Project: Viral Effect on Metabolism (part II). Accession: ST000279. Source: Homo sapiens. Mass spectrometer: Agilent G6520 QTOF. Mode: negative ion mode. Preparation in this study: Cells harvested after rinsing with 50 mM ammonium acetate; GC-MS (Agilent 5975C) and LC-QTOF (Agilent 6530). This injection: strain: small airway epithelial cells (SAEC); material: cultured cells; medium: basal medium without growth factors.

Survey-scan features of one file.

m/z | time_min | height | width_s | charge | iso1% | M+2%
565.322 | 16.16 | 8.9e2 | 24 | - | - | -
257.924 | 16.16 | 8.8e2 | 24 | - | - | -
474.284 | 16.16 | 8.5e2 | 36 | - | - | -
271.084 | 16.16 | 8.4e2 | 45 | - | - | -
460.309 | 16.18 | 8.0e2 | 21 | - | - | -
275.106 | 16.19 | 1.1e3 | 15 | - | - | -
608.384 | 16.19 | 9.6e2 | 22 | - | - | -
431.276 | 16.21 | 8.9e2 | 28 | - | - | -
278.154 | 16.23 | 8.5e2 | 49 | - | - | -
346.056 | 16.24 | 1.5e3 | 9 | - | - | -
365.233 | 16.24 | 1.4e3 | 12 | - | - | -
132.996 | 16.24 | 1.2e3 | 7 | - | - | -
198.953 | 16.24 | 9.8e2 | 26 | - | - | -
122.133 | 16.29 | 1.6e3 | 15 | - | - | -
168.029 | 16.29 | 8.1e2 | 31 | - | - | -
419.272 | 16.31 | 9.4e2 | 11 | - | - | -
226.993 | 16.33 | 1.5e3 | 13 | - | - | -
242.967 | 16.33 | 1.4e3 | 14 | - | - | -
188.004 | 16.34 | 1.3e3 | 15 | - | - | -
609.358 | 16.34 | 1.3e3 | 6 | - | - | -
450.308 | 16.41 | 1.1e3 | 6 | - | - | -
230.987 | 16.43 | 9.3e2 | 15 | - | - | -
908.053 | 16.43 | 7.6e2 | 143 | - | - | -
391.250 | 16.44 | 1.4e3 | 125 | - | - | -
347.211 | 16.44 | 1.2e3 | 74 | - | - | -
565.322 | 16.46 | 9.9e2 | 35 | - | - | -
487.279 | 16.48 | 9.4e2 | 27 | - | - | -
420.262 | 16.48 | 8.1e2 | 13 | - | - | -
415.280 | 16.48 | 8.0e2 | 32 | - | - | -
621.356 | 16.49 | 7.9e2 | 59 | - | - | -
432.267 | 16.51 | 1.4e3 | 125 | - | - | -
253.215 | 16.51 | 1.0e3 | 6 | - | - | -
297.203 | 16.51 | 8.0e2 | 8 | - | - | -
423.282 | 16.53 | 1.1e3 | 11 | - | - | -
257.927 | 16.53 | 8.6e2 | 23 | - | - | -
280.985 | 16.53 | 8.5e2 | 9 | - | - | -
511.309 | 16.53 | 7.6e2 | 13 | - | - | -
417.268 | 16.54 | 8.1e2 | 60 | - | - | -
318.261 | 16.56 | 1.4e3 | 83 | - | - | -
706.988 | 16.56 | 9.3e2 | 10 | - | - | -
263.038 | 16.58 | 8.0e2 | 12 | - | - | -
392.241 | 16.58 | 7.5e2 | 29 | - | - | -
304.169 | 16.59 | 9.6e2 | 34 | - | - | -
130.996 | 16.59 | 7.5e2 | 13 | - | - | -
463.296 | 16.61 | 1.6e3 | 25 | - | - | -
436.286 | 16.61 | 7.5e2 | 16 | - | - | -
477.333 | 16.63 | 8.7e2 | 12 | - | - | -
285.044 | 16.68 | 1.2e3 | 18 | - | - | -
419.269 | 16.68 | 9.6e2 | 22 | - | - | -
423.275 | 16.69 | 1.3e3 | 6 | - | - | -
625.396 | 16.69 | 9.2e2 | 21 | - | - | -
445.291 | 16.69 | 8.9e2 | 25 | - | - | -
409.279 | 16.71 | 1.1e3 | 49 | - | - | -
404.232 | 16.71 | 1.0e3 | 119 | - | - | -
436.279 | 16.71 | 8.2e2 | 6 | - | - | -
364.238 | 16.73 | 1.6e3 | 114 | - | - | -
477.327 | 16.73 | 8.9e2 | 45 | - | - | -
429.264 | 16.73 | 7.5e2 | 34 | - | - | -
297.200 | 16.74 | 7.7e2 | 30 | - | - | -
241.217 | 16.78 | 1.2e3 | 76 | - | - | -
235.181 | 16.78 | 1.1e3 | 75 | - | - | -
304.171 | 16.78 | 9.5e2 | 26 | - | - | -
230.988 | 16.78 | 9.4e2 | 18 | - | - | -
204.913 | 16.79 | 1.3e3 | 73 | - | - | -
406.246 | 16.79 | 7.5e2 | 37 | - | - | -
365.234 | 16.81 | 1.6e3 | 32 | - | - | -
137.026 | 16.81 | 9.1e2 | 18 | - | - | -
489.288 | 16.86 | 1.3e3 | 28 | - | - | -
132.996 | 16.88 | 1.1e3 | 58 | - | - | -
205.053 | 16.88 | 7.7e2 | 52 | - | - | -
600.378 | 16.88 | 7.4e2 | 108 | - | - | -
285.044 | 16.89 | 1.4e3 | 12 | - | - | -
253.017 | 16.89 | 1.3e3 | 6 | - | - | -
280.985 | 16.89 | 9.2e2 | 11 | - | - | -
119.136 | 16.89 | 7.8e2 | 232 | - | - | -
129.091 | 16.91 | 8.2e2 | 61 | - | - | -
210.916 | 16.93 | 1.0e3 | 46 | - | - | -
565.323 | 16.93 | 9.3e2 | 42 | - | - | -
257.927 | 16.94 | 7.5e2 | 10 | - | - | -
337.235 | 16.96 | 1.1e3 | 169 | - | - | -
460.308 | 16.96 | 8.5e2 | 35 | - | - | -
230.992 | 16.96 | 8.1e2 | 8 | - | - | -
474.288 | 16.96 | 7.8e2 | 32 | - | - | -
489.281 | 16.98 | 1.3e3 | 13 | - | - | -
134.971 | 16.98 | 8.0e2 | 22 | - | - | -
431.275 | 16.99 | 9.4e2 | 56 | - | - | -
130.992 | 16.99 | 8.9e2 | 39 | - | - | -
199.170 | 17.01 | 8.7e2 | 101 | - | - | -
255.026 | 17.01 | 8.0e2 | 9 | - | - | -
460.303 | 17.01 | 7.7e2 | 7 | - | - | -
278.154 | 17.01 | 7.5e2 | 21 | - | - | -
487.282 | 17.03 | 1.1e3 | 50 | 1 | 47 | -
278.152 | 17.03 | 9.8e2 | 10 | - | - | -
409.279 | 17.04 | 9.2e2 | 21 | - | - | -
241.218 | 17.04 | 8.7e2 | 13 | - | - | -
445.289 | 17.06 | 1.1e3 | 51 | - | - | -
492.330 | 17.06 | 9.5e2 | 25 | - | - | -
419.273 | 17.08 | 1.0e3 | 25 | - | - | -
436.279 | 17.08 | 9.6e2 | 14 | - | - | -
112.985 | 17.08 | 9.5e2 | 6 | - | - | -
